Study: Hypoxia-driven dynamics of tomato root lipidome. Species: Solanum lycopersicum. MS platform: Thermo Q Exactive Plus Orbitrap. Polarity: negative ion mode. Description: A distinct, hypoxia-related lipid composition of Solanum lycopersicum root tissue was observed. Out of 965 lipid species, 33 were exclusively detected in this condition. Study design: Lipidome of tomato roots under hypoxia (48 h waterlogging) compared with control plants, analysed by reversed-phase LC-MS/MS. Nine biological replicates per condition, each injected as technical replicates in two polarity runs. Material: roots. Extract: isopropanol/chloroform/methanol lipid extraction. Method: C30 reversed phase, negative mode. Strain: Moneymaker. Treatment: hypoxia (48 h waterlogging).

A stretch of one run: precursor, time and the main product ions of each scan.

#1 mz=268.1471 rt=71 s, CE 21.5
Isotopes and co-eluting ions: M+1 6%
268.1466  100; 224.1733  10; 142.0942  7; 141.0909  6; 69.8953  2; 98.9543  1; 59.0124  1; 223.1338  1; 223.1684  1; 101.0588  1

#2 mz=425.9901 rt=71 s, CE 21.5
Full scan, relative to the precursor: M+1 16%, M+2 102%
346.0327  100; 69.0231  12; 69.0189  6; 425.9891  4; 160.8406  4

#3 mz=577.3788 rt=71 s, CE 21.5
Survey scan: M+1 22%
265.1479  100; 266.1522  10; 267.1455  6; 293.1770  4

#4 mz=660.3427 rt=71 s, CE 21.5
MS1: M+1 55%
265.1477  100; 69.0238  7

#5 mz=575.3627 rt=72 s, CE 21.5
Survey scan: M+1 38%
265.1477  100

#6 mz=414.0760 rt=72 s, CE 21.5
265.1477  100; 266.1506  9; 370.0860  5; 358.0898  4

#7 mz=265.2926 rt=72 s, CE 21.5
96.9584  100

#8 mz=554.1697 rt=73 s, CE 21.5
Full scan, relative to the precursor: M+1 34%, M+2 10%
158.9744  100; 115.9193  29; 100.9321  13

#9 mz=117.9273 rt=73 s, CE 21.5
117.9272  100; 99.9243  39; 100.9246  9; 70.9693  6; 101.9229  3

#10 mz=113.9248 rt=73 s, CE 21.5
113.9249  100; 68.9942  45; 69.9976  43; 97.9301  10; 74.0388  2

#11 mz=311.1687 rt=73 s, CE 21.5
311.1700  100; 171.1017  94; 293.2123  54; 139.1116  19; 201.1124  18; 275.2016  13; 185.1173  9; 211.1332  5; 193.1229  5; 183.1016  3

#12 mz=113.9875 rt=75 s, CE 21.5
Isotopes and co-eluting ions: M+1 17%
68.9942  100; 69.9976  84; 97.9299  21; 113.9875  13; 92.0989  4; 64.9929  4

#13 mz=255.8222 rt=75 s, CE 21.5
219.8450  100; 211.1697  41; 101.0592  19; 255.8223  16; 70.0157  14; 59.0123  12; 212.1729  9; 134.8934  4

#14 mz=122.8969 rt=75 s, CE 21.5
71.1901  100; 71.1942  47; 71.1976  46; 93.6860  25; 93.2461  24

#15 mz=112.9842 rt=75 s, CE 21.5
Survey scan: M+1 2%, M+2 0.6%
68.9942  100; 112.9842  11

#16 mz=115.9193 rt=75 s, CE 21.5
115.9193  100; 99.9243  9; 70.4338  2

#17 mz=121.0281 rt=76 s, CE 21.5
121.0281  100; 94.0288  1

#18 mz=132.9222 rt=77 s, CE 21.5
115.9193  100; 132.9221  21; 100.9322  5; 116.9197  4

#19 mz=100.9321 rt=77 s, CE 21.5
100.9321  100; 100.9245  60; 99.9243  37; 100.9620  1; 101.0598  1

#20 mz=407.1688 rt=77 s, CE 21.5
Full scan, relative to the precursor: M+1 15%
112.9842  100; 68.9942  7

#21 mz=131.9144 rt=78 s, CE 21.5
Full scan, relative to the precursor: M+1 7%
115.9193  100; 99.9243  18; 100.9322  6

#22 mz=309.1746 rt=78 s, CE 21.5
291.1967  100; 309.1735  54; 171.1017  44; 155.1067  29; 193.1225  19; 137.0960  16; 209.1178  13; 70.0188  7; 247.2069  6; 265.2173  5

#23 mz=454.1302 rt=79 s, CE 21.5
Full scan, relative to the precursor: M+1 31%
99.9244  100; 409.1328  100; 144.9222  71; 115.9194  54; 100.9320  24; 143.8446  8; 111.1053  7; 173.0856  7

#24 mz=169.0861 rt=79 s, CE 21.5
125.0959  100; 169.0860  28; 134.8934  10; 71.0485  5; 52.9829  4

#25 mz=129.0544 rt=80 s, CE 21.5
69.3283  100; 69.3240  31; 99.9244  14; 129.0546  10; 50.1147  8; 92.8089  7; 67.3217  7; 54.5906  7; 66.7342  6; 63.3807  6

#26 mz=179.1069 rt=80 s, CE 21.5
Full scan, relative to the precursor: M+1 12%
179.1068  100; 179.1396  1; 179.0291  1; 179.0739  1; 179.0808  1

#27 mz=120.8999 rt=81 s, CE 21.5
69.0856  100; 69.0815  22; 50.0768  4; 79.8985  4

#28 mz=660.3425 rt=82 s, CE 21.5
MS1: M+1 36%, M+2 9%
265.1479  100

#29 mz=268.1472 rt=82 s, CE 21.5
268.1473  100; 69.9655  8; 69.9698  6; 211.0926  4; 224.1730  3; 98.9547  2; 59.0123  2; 85.0036  1; 78.9642  1

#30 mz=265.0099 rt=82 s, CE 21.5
96.9583  100

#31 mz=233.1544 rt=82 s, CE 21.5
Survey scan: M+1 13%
233.1543  100; 69.8959  21; 129.0179  3; 146.1713  2; 55.9147  2; 87.0066  2

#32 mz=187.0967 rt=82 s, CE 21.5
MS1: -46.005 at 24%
187.0967  100; 125.0959  37; 113.9248  36; 99.9245  18; 98.9379  11; 97.9299  6; 95.0641  5; 59.9059  4

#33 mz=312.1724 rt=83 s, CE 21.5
312.1718  100; 294.2173  20; 171.1018  19; 172.1052  19; 276.2039  6; 140.1146  5; 139.1112  5; 201.1117  5; 202.1155  3; 64.0912  3

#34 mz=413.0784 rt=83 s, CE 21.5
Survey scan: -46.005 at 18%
265.1478  100; 154.8942  21; 321.0676  10; 112.9842  6; 173.8816  4; 343.2827  4; 354.1443  3; 72.0886  3; 195.9769  3

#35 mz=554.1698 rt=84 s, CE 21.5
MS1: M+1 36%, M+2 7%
158.9744  100; 115.9193  29; 100.9321  13

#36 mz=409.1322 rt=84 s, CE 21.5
409.1320  100; 116.9269  6; 115.9196  4; 265.1462  3; 180.8898  2; 100.9323  2; 134.1793  2; 93.8690  2; 73.0047  2; 101.0633  2

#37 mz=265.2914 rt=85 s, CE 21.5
96.9584  100

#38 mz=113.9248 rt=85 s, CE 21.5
113.9249  100; 68.9942  34; 69.9976  27; 97.9298  10; 71.0824  5; 71.0866  4; 74.9314  2; 66.9696  1; 72.0654  1

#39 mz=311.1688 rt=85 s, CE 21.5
311.1685  100; 171.1017  53; 293.2124  21; 201.1126  10; 139.1117  7; 70.0350  6; 275.2023  5; 185.1175  4; 70.0308  2; 265.1487  2

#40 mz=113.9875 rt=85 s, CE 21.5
69.9976  100; 68.9942  91; 97.9297  39; 113.9876  17; 85.9496  5

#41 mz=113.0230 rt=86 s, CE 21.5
68.9942  100

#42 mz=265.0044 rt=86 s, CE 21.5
96.9583  100

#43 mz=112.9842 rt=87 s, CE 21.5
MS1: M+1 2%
68.9942  100; 112.9842  10

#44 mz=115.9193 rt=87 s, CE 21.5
115.9193  100; 99.9243  10

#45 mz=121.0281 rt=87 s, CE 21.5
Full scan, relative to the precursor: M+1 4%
121.0281  100; 102.0548  1; 112.8868  1; 94.9718  1

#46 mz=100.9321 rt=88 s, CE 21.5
100.9321  100; 83.9292  1

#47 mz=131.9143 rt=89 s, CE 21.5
115.9193  100; 99.9243  22; 100.9323  5

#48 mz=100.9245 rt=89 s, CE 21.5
100.9321  100; 100.9245  51; 99.9243  37; 100.8983  1; 100.9627  1

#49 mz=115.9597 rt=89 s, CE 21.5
99.9243  100; 115.9633  5

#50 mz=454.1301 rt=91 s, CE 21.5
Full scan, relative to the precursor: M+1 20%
409.1325  100; 99.9243  99; 144.9221  66; 115.9193  55; 100.9322  25; 323.9724  12; 57.9140  11; 78.9275  10

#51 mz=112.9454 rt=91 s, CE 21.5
68.9942  100

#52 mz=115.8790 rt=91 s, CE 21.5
99.9243  100; 69.7620  25

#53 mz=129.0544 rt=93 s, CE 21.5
70.8850  100; 70.8893  53; 99.9240  44; 129.0541  34; 85.0283  25; 90.0717  22

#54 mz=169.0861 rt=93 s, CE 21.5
125.0958  100; 169.0862  31; 60.0620  3

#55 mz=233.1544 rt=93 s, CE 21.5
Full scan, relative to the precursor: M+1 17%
233.1543  100; 69.8965  8; 69.8925  1; 99.0071  1; 129.0180  1; 54.0708  1; 151.8380  1; 76.0184  1

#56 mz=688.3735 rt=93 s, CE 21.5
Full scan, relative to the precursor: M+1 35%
293.1793  100

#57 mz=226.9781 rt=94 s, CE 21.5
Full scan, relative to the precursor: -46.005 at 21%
112.9842  100; 68.9943  8; 126.8513  4

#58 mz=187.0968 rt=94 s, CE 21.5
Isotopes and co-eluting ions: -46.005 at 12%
187.0968  100; 125.0958  39; 113.9249  32; 99.9242  13; 98.9375  13; 97.9299  11; 142.9277  11; 159.8925  6; 115.9189  6; 158.8918  6

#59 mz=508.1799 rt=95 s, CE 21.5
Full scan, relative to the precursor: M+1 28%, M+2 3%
112.9842  100; 68.9942  8

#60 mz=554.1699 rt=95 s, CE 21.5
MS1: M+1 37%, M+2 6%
158.9744  100; 115.9193  29; 100.9321  14
